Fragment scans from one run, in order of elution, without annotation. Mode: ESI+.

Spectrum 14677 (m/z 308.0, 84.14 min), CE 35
Mz 307.9 Int 100
Mz 279.9 Int 92
Mz 244.0 Int 50
Mz 265.8 Int 36
Mz 201.9 Int 12
Mz 245.1 Int 7
Mz 290.0 Int 4
Mz 209.0 Int 4
Mz 208.0 Int 4
Mz 174.9 Int 3
Mz 180.1 Int 3

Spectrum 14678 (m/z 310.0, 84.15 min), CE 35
Mz 309.9 Int 100
Mz 281.9 Int 92
Mz 267.8 Int 37
Mz 246.0 Int 33
Mz 243.9 Int 16
Mz 203.9 Int 10
Mz 201.8 Int 6
Mz 247.1 Int 4
Mz 209.0 Int 4
Mz 245.1 Int 3
Mz 207.9 Int 2
Mz 292.0 Int 2

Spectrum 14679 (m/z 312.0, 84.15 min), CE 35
Mz 283.9 Int 100
Mz 311.9 Int 92
Mz 245.9 Int 37
Mz 269.7 Int 36
Mz 248.0 Int 18
Mz 203.9 Int 12
Mz 294.1 Int 11
Mz 247.1 Int 8
Mz 210.0 Int 5
Mz 249.1 Int 4
Mz 295.0 Int 4
Mz 205.9 Int 4
Mz 211.1 Int 3
Mz 177.0 Int 3
Mz 270.8 Int 3
Mz 113.7 Int 2
Mz 238.9 Int 2
Mz 254.1 Int 2

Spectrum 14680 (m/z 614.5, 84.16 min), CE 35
Mz 415.1 Int 100
Mz 597.1 Int 20
Mz 449.1 Int 9
Mz 371.1 Int 3
Mz 327.1 Int 3
Mz 448.1 Int 3

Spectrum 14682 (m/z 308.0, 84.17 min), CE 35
Mz 280.0 Int 100
Mz 307.9 Int 100
Mz 243.9 Int 60
Mz 265.9 Int 43
Mz 201.9 Int 17
Mz 245.0 Int 9
Mz 290.0 Int 9
Mz 209.1 Int 4
Mz 174.8 Int 4
Mz 208.1 Int 3
Mz 281.0 Int 2

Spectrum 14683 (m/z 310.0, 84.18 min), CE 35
Mz 309.9 Int 100
Mz 281.9 Int 96
Mz 267.8 Int 44
Mz 245.9 Int 33
Mz 244.1 Int 18
Mz 203.8 Int 10
Mz 201.9 Int 6
Mz 245.3 Int 5
Mz 247.0 Int 4
Mz 292.0 Int 3
Mz 207.9 Int 3
Mz 177.0 Int 3
Mz 208.9 Int 2

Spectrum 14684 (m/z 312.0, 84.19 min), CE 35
Mz 311.9 Int 100
Mz 283.9 Int 99
Mz 246.0 Int 38
Mz 269.8 Int 37
Mz 248.0 Int 14
Mz 203.8 Int 10
Mz 247.1 Int 9
Mz 294.1 Int 9
Mz 295.1 Int 8
Mz 205.8 Int 6
Mz 293.4 Int 4
Mz 210.0 Int 4
Mz 285.0 Int 4
Mz 271.1 Int 4
Mz 249.0 Int 3
Mz 275.8 Int 2
Mz 210.9 Int 2
Mz 156.0 Int 2

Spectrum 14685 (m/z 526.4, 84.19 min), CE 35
Mz 327.1 Int 100
Mz 509.0 Int 48
Mz 508.4 Int 7
Mz 298.3 Int 5

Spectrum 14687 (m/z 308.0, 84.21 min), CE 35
Mz 307.9 Int 100
Mz 279.9 Int 99
Mz 244.0 Int 56
Mz 265.9 Int 39
Mz 201.8 Int 13
Mz 244.9 Int 10
Mz 290.0 Int 8
Mz 209.0 Int 6
Mz 175.0 Int 4
Mz 208.0 Int 4
Mz 237.9 Int 2

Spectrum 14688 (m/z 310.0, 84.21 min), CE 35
Mz 309.9 Int 100
Mz 281.9 Int 96
Mz 267.8 Int 42
Mz 245.8 Int 38
Mz 243.9 Int 22
Mz 203.8 Int 10
Mz 201.9 Int 5
Mz 247.0 Int 4
Mz 292.1 Int 4
Mz 208.0 Int 3
Mz 209.0 Int 3
Mz 176.9 Int 2

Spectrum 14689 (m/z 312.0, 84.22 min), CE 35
Mz 311.9 Int 100
Mz 283.9 Int 90
Mz 269.8 Int 36
Mz 246.0 Int 32
Mz 247.9 Int 14
Mz 203.9 Int 13
Mz 294.1 Int 10
Mz 247.2 Int 7
Mz 270.7 Int 6
Mz 295.0 Int 5
Mz 206.0 Int 3
Mz 266.8 Int 3
Mz 209.9 Int 3
Mz 211.0 Int 3
Mz 254.0 Int 3
Mz 284.9 Int 2
Mz 248.9 Int 2
Mz 226.9 Int 2

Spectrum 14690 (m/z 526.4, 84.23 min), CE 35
Mz 327.1 Int 100
Mz 509.0 Int 60
Mz 298.3 Int 5
Mz 270.1 Int 2
Mz 177.0 Int 2

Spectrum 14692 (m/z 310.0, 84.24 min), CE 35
Mz 309.9 Int 100
Mz 281.9 Int 86
Mz 267.9 Int 41
Mz 246.0 Int 30
Mz 243.9 Int 17
Mz 203.8 Int 10
Mz 201.9 Int 5
Mz 246.9 Int 4
Mz 209.0 Int 3
Mz 208.1 Int 3
Mz 245.2 Int 3

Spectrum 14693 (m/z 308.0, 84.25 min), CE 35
Mz 279.9 Int 100
Mz 307.9 Int 97
Mz 244.0 Int 51
Mz 265.9 Int 44
Mz 201.9 Int 14
Mz 245.1 Int 8
Mz 290.0 Int 7
Mz 208.0 Int 4
Mz 209.0 Int 4
Mz 174.8 Int 3

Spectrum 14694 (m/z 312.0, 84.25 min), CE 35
Mz 283.9 Int 100
Mz 311.9 Int 97
Mz 270.0 Int 34
Mz 245.9 Int 29
Mz 248.0 Int 22
Mz 203.9 Int 11
Mz 294.1 Int 9
Mz 247.1 Int 5
Mz 205.7 Int 4
Mz 249.0 Int 4
Mz 295.1 Int 4
Mz 209.9 Int 3
Mz 269.3 Int 3
Mz 266.1 Int 3
Mz 270.8 Int 3
Mz 243.9 Int 2
Mz 217.8 Int 2
Mz 155.9 Int 2

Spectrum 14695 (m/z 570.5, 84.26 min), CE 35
Mz 371.2 Int 100
Mz 553.0 Int 31
Mz 541.5 Int 8
Mz 177.0 Int 2

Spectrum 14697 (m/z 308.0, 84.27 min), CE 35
Mz 307.9 Int 100
Mz 279.9 Int 99
Mz 243.9 Int 56
Mz 265.9 Int 39
Mz 201.9 Int 14
Mz 245.0 Int 7
Mz 290.1 Int 5
Mz 208.9 Int 4
Mz 208.0 Int 4
Mz 174.9 Int 3

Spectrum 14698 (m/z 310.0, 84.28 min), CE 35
Mz 309.9 Int 100
Mz 281.9 Int 94
Mz 267.8 Int 43
Mz 245.9 Int 38
Mz 244.0 Int 20
Mz 203.9 Int 10
Mz 202.0 Int 6
Mz 247.0 Int 5
Mz 244.9 Int 4
Mz 292.2 Int 3
Mz 208.0 Int 3
Mz 208.9 Int 3

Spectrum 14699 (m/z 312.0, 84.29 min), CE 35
Mz 284.0 Int 100
Mz 311.9 Int 94
Mz 269.8 Int 42
Mz 246.0 Int 39
Mz 247.9 Int 23
Mz 294.1 Int 10
Mz 204.0 Int 9
Mz 205.8 Int 6
Mz 247.0 Int 6
Mz 285.0 Int 5
Mz 208.9 Int 5
Mz 266.1 Int 4
Mz 176.9 Int 3
Mz 270.9 Int 3
Mz 248.9 Int 3
Mz 241.9 Int 3
Mz 182.1 Int 2
Mz 277.1 Int 2

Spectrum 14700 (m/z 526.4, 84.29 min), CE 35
Mz 327.1 Int 100
Mz 509.0 Int 52
Mz 298.3 Int 7
Mz 270.2 Int 3

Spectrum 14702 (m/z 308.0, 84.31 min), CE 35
Mz 307.9 Int 100
Mz 279.9 Int 91
Mz 243.9 Int 52
Mz 265.9 Int 39
Mz 201.8 Int 14
Mz 244.9 Int 8
Mz 290.2 Int 5
Mz 209.0 Int 4
Mz 207.9 Int 3
Mz 289.5 Int 3
Mz 174.8 Int 3
Mz 281.0 Int 2

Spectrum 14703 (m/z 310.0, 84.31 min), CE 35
Mz 309.9 Int 100
Mz 281.9 Int 90
Mz 267.9 Int 43
Mz 245.9 Int 38
Mz 244.0 Int 19
Mz 203.9 Int 11
Mz 201.9 Int 5
Mz 247.1 Int 4
Mz 208.0 Int 4
Mz 209.0 Int 3
Mz 292.1 Int 3

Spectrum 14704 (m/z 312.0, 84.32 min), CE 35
Mz 312.0 Int 100
Mz 284.0 Int 82
Mz 245.9 Int 39
Mz 269.9 Int 35
Mz 294.1 Int 14
Mz 247.9 Int 12
Mz 203.9 Int 6
Mz 294.8 Int 4
Mz 205.8 Int 4
Mz 247.1 Int 4
Mz 210.0 Int 3
Mz 155.8 Int 3
Mz 211.1 Int 3
Mz 249.1 Int 2
Mz 270.9 Int 2
Mz 276.1 Int 2
Mz 208.3 Int 2
Mz 267.0 Int 2

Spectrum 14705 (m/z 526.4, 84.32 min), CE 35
Mz 327.2 Int 100
Mz 509.0 Int 63
Mz 326.4 Int 19
Mz 298.4 Int 10
Mz 270.3 Int 6

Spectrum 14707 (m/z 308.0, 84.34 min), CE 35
Mz 307.9 Int 100
Mz 279.9 Int 93
Mz 243.9 Int 55
Mz 265.8 Int 45
Mz 201.9 Int 15
Mz 290.0 Int 9
Mz 245.1 Int 7
Mz 209.0 Int 5
Mz 174.9 Int 4
Mz 207.9 Int 3
Mz 281.0 Int 2

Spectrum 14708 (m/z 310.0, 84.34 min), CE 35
Mz 281.9 Int 100
Mz 309.9 Int 98
Mz 267.9 Int 37
Mz 245.9 Int 35
Mz 244.0 Int 18
Mz 203.8 Int 8
Mz 247.1 Int 6
Mz 202.0 Int 5
Mz 245.2 Int 5
Mz 292.2 Int 4
Mz 209.1 Int 3
Mz 208.1 Int 3
Mz 177.0 Int 3

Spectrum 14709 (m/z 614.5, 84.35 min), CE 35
Mz 415.1 Int 100
Mz 597.1 Int 16
Mz 449.2 Int 6
Mz 596.5 Int 5
Mz 448.3 Int 4
Mz 327.2 Int 3
Mz 309.0 Int 2
Mz 221.0 Int 2
Mz 371.1 Int 2

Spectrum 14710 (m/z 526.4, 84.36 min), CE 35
Mz 327.2 Int 100
Mz 508.9 Int 64
Mz 326.5 Int 26
Mz 298.3 Int 10
Mz 270.1 Int 9
Mz 414.2 Int 2

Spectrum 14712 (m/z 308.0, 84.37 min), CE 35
Mz 307.9 Int 100
Mz 279.9 Int 99
Mz 243.9 Int 57
Mz 265.8 Int 43
Mz 201.9 Int 15
Mz 245.0 Int 6
Mz 290.1 Int 4
Mz 208.0 Int 4
Mz 209.1 Int 4
Mz 280.8 Int 2

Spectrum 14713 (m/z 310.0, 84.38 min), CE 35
Mz 309.9 Int 100
Mz 281.9 Int 91
Mz 267.8 Int 43
Mz 245.9 Int 32
Mz 243.9 Int 17
Mz 203.9 Int 8
Mz 201.9 Int 3
Mz 291.9 Int 2
Mz 247.1 Int 2
Mz 209.0 Int 2
Mz 244.9 Int 2
Mz 208.0 Int 2
Mz 209.9 Int 2

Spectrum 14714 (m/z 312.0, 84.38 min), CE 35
Mz 283.9 Int 100
Mz 311.9 Int 87
Mz 269.8 Int 40
Mz 245.9 Int 32
Mz 248.1 Int 21
Mz 247.4 Int 11
Mz 294.1 Int 10
Mz 203.8 Int 10
Mz 270.8 Int 4
Mz 205.9 Int 3
Mz 295.0 Int 3
Mz 248.9 Int 3
Mz 156.0 Int 2
Mz 210.1 Int 2
Mz 242.0 Int 2
Mz 208.9 Int 2

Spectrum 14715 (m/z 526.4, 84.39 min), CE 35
Mz 327.0 Int 100
Mz 509.0 Int 46
Mz 270.2 Int 8
Mz 298.3 Int 7
Mz 508.4 Int 6

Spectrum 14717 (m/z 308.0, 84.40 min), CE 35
Mz 307.9 Int 100
Mz 279.9 Int 99
Mz 243.9 Int 54
Mz 265.8 Int 42
Mz 201.8 Int 15
Mz 245.1 Int 9
Mz 209.0 Int 6
Mz 290.2 Int 5
Mz 207.9 Int 4
Mz 174.9 Int 3

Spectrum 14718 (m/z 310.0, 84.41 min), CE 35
Mz 309.9 Int 100
Mz 281.9 Int 86
Mz 267.9 Int 38
Mz 245.9 Int 29
Mz 243.9 Int 16
Mz 204.0 Int 9
Mz 202.0 Int 5
Mz 245.3 Int 4
Mz 247.1 Int 3
Mz 209.9 Int 3
Mz 208.1 Int 2
Mz 209.0 Int 2
Mz 292.1 Int 2
Mz 176.9 Int 2

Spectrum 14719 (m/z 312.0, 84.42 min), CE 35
Mz 311.9 Int 100
Mz 283.9 Int 97
Mz 269.8 Int 45
Mz 245.9 Int 32
Mz 248.0 Int 15
Mz 203.8 Int 13
Mz 294.1 Int 11
Mz 205.9 Int 8
Mz 247.0 Int 7
Mz 270.8 Int 5
Mz 295.0 Int 5
Mz 211.0 Int 3
Mz 210.0 Int 2
Mz 193.9 Int 2

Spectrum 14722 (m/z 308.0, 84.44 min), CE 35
Mz 307.9 Int 100
Mz 279.9 Int 98
Mz 244.0 Int 55
Mz 265.8 Int 39
Mz 201.9 Int 15
Mz 245.0 Int 7
Mz 290.1 Int 7
Mz 208.0 Int 4
Mz 209.1 Int 3

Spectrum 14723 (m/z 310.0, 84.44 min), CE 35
Mz 309.9 Int 100
Mz 281.9 Int 96
Mz 267.9 Int 43
Mz 246.0 Int 32
Mz 243.9 Int 17
Mz 203.9 Int 9
Mz 245.4 Int 6
Mz 247.0 Int 5
Mz 201.9 Int 5
Mz 292.0 Int 3
Mz 209.0 Int 3
Mz 208.1 Int 2

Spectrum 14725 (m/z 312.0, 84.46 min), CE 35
Mz 283.8 Int 100
Mz 311.9 Int 88
Mz 269.9 Int 35
Mz 245.9 Int 33
Mz 248.0 Int 15
Mz 203.7 Int 12
Mz 294.1 Int 9
Mz 247.1 Int 5
Mz 205.8 Int 4
Mz 210.1 Int 4
Mz 241.9 Int 3
Mz 270.9 Int 3
Mz 156.0 Int 3
Mz 249.0 Int 3
Mz 295.1 Int 2
Mz 285.0 Int 2
Mz 293.0 Int 2
Mz 211.1 Int 2

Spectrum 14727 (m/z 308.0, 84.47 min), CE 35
Mz 279.9 Int 100
Mz 307.9 Int 99
Mz 243.9 Int 54
Mz 265.8 Int 42
Mz 201.8 Int 15
Mz 245.0 Int 9
Mz 290.1 Int 6
Mz 209.0 Int 4
Mz 208.0 Int 4
Mz 174.9 Int 3
Mz 180.0 Int 2

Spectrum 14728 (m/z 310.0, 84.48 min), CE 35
Mz 309.9 Int 100
Mz 281.9 Int 94
Mz 267.9 Int 45
Mz 246.0 Int 35
Mz 243.9 Int 15
Mz 203.8 Int 9
Mz 247.1 Int 4
Mz 201.9 Int 3
Mz 292.1 Int 3
Mz 244.9 Int 2
Mz 176.9 Int 2
Mz 209.0 Int 2

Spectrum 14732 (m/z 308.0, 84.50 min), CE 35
Mz 280.0 Int 100
Mz 307.9 Int 99
Mz 243.9 Int 54
Mz 265.9 Int 43
Mz 201.9 Int 16
Mz 290.0 Int 7
Mz 245.0 Int 7
Mz 208.9 Int 5
Mz 208.2 Int 4
Mz 174.8 Int 4

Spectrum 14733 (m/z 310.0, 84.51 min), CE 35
Mz 309.9 Int 100
Mz 281.9 Int 92
Mz 267.8 Int 41
Mz 245.9 Int 41
Mz 243.9 Int 17
Mz 203.8 Int 9
Mz 201.8 Int 6
Mz 247.0 Int 5
Mz 209.0 Int 5
Mz 292.0 Int 4
Mz 208.0 Int 3

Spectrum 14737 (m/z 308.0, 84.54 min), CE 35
Mz 308.0 Int 100
Mz 279.9 Int 100
Mz 244.0 Int 54
Mz 265.9 Int 40
Mz 201.9 Int 16
Mz 244.9 Int 8
Mz 290.1 Int 6
Mz 209.0 Int 4
Mz 208.0 Int 4
Mz 174.8 Int 3

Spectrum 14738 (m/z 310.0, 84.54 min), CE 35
Mz 309.9 Int 100
Mz 281.9 Int 92
Mz 267.9 Int 40
Mz 246.0 Int 36
Mz 243.9 Int 17
Mz 203.8 Int 10
Mz 201.8 Int 5
Mz 247.1 Int 5
Mz 292.1 Int 4
Mz 207.9 Int 4
Mz 208.9 Int 2
Mz 244.9 Int 2

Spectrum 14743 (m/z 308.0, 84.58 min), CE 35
Mz 307.9 Int 100
Mz 279.9 Int 94
Mz 244.0 Int 58
Mz 265.9 Int 49
Mz 201.9 Int 16
Mz 290.0 Int 7
Mz 245.0 Int 7
Mz 209.0 Int 6
Mz 208.0 Int 5
Mz 175.0 Int 3

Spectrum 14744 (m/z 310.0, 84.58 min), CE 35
Mz 281.9 Int 100
Mz 309.9 Int 97
Mz 267.8 Int 44
Mz 245.9 Int 38
Mz 243.9 Int 18
Mz 203.9 Int 10
Mz 247.0 Int 5
Mz 245.3 Int 5
Mz 201.9 Int 4
Mz 208.0 Int 3
Mz 292.2 Int 3
Mz 208.9 Int 2
Mz 239.9 Int 2

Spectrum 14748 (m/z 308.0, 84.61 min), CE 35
Mz 307.9 Int 100
Mz 279.9 Int 90
Mz 243.9 Int 54
Mz 265.9 Int 42
Mz 201.8 Int 15
Mz 244.9 Int 6
Mz 290.0 Int 6
Mz 209.0 Int 5
Mz 207.9 Int 3
Mz 174.8 Int 2
Mz 281.0 Int 2

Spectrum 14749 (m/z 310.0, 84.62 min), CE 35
Mz 309.9 Int 100
Mz 281.9 Int 91
Mz 267.9 Int 42
Mz 246.0 Int 34
Mz 243.9 Int 18
Mz 203.9 Int 11
Mz 202.0 Int 5
Mz 247.0 Int 4
Mz 245.0 Int 4
Mz 208.9 Int 3
Mz 292.1 Int 3
Mz 208.0 Int 3
Mz 177.0 Int 2

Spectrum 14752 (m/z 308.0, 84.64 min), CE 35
Mz 307.9 Int 100
Mz 279.9 Int 92
Mz 243.9 Int 52
Mz 265.9 Int 42
Mz 202.0 Int 13
Mz 245.0 Int 7
Mz 290.1 Int 5
Mz 209.0 Int 5
Mz 208.0 Int 4
Mz 174.8 Int 3
Mz 180.0 Int 2

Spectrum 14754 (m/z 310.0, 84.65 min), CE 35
Mz 309.9 Int 100
Mz 281.9 Int 94
Mz 267.8 Int 42
Mz 246.0 Int 34
Mz 244.0 Int 14
Mz 203.8 Int 10
Mz 247.1 Int 5
Mz 201.9 Int 4
Mz 245.1 Int 3
Mz 208.1 Int 3
Mz 292.0 Int 3
Mz 209.0 Int 3
Mz 177.0 Int 2

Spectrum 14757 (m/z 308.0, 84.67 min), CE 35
Mz 308.0 Int 100
Mz 279.9 Int 92
Mz 243.9 Int 50
Mz 265.8 Int 40
Mz 201.8 Int 15
Mz 208.9 Int 6
Mz 245.0 Int 5
Mz 289.9 Int 5
Mz 208.1 Int 4
Mz 174.8 Int 3
Mz 180.0 Int 2

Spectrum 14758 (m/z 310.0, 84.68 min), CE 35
Mz 309.9 Int 100
Mz 281.9 Int 90
Mz 267.8 Int 41
Mz 246.0 Int 32
Mz 243.9 Int 15
Mz 203.9 Int 9
Mz 245.2 Int 4
Mz 247.0 Int 4
Mz 201.9 Int 3
Mz 292.1 Int 2
Mz 207.9 Int 2

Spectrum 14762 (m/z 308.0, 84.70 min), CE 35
Mz 279.9 Int 100
Mz 307.9 Int 100
Mz 243.9 Int 54
Mz 265.8 Int 38
Mz 201.8 Int 14
Mz 245.0 Int 7
Mz 290.1 Int 5
Mz 209.1 Int 4
Mz 207.9 Int 4
Mz 174.9 Int 4
Mz 281.0 Int 2

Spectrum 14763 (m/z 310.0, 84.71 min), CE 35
Mz 281.9 Int 100
Mz 309.9 Int 94
Mz 267.9 Int 43
Mz 246.0 Int 36
Mz 243.9 Int 14
Mz 204.0 Int 10
Mz 247.0 Int 4
Mz 201.9 Int 3
Mz 244.9 Int 3
Mz 208.0 Int 3
Mz 210.9 Int 3
Mz 292.1 Int 3

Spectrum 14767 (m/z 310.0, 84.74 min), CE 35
Mz 309.9 Int 100
Mz 281.9 Int 97
Mz 267.9 Int 40
Mz 246.0 Int 34
Mz 243.9 Int 17
Mz 203.9 Int 11
Mz 201.9 Int 5
Mz 291.9 Int 4
Mz 245.1 Int 4
Mz 209.0 Int 4
Mz 247.0 Int 3
Mz 208.0 Int 2
Mz 210.0 Int 2

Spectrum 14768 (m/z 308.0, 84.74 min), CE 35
Mz 307.9 Int 100
Mz 279.9 Int 97
Mz 243.9 Int 57
Mz 265.8 Int 41
Mz 201.9 Int 14
Mz 244.9 Int 9
Mz 290.1 Int 6
Mz 208.0 Int 4
Mz 209.0 Int 4
Mz 174.8 Int 4

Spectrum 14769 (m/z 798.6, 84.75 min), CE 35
Mz 619.4 Int 100
Mz 601.4 Int 69
Mz 339.3 Int 30
Mz 763.3 Int 17
Mz 337.2 Int 16
Mz 745.1 Int 4
Mz 618.2 Int 4
Mz 700.6 Int 4
Mz 798.8 Int 4
Mz 734.9 Int 4
Mz 507.4 Int 3
Mz 780.6 Int 3
Mz 495.3 Int 3
Mz 519.1 Int 2
Mz 310.2 Int 2
Mz 610.2 Int 2

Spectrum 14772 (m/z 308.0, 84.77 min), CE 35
Mz 307.9 Int 100
Mz 279.9 Int 97
Mz 243.9 Int 58
Mz 265.8 Int 44
Mz 201.9 Int 15
Mz 245.0 Int 8
Mz 290.1 Int 7
Mz 209.1 Int 4
Mz 208.0 Int 4
Mz 174.9 Int 2

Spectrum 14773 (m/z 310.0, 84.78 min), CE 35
Mz 281.9 Int 100
Mz 309.9 Int 98
Mz 245.9 Int 40
Mz 267.9 Int 38
Mz 243.9 Int 16
Mz 204.0 Int 9
Mz 247.0 Int 6
Mz 201.9 Int 4
Mz 209.0 Int 3

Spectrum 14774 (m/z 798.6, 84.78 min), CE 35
Mz 601.3 Int 100
Mz 619.3 Int 88
Mz 337.3 Int 27
Mz 339.2 Int 21
Mz 763.2 Int 15
Mz 618.3 Int 5
Mz 378.0 Int 4
Mz 625.5 Int 4
Mz 780.0 Int 3
Mz 753.0 Int 2
Mz 668.5 Int 2
Mz 263.2 Int 2
Mz 362.0 Int 2

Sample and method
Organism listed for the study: Solanum lycopersicum
Instrument: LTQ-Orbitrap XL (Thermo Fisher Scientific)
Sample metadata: isolate: KTP001; organism: Solanum lycopersicum; tissue: fruit; dev stage: stage 4 fruit
Title: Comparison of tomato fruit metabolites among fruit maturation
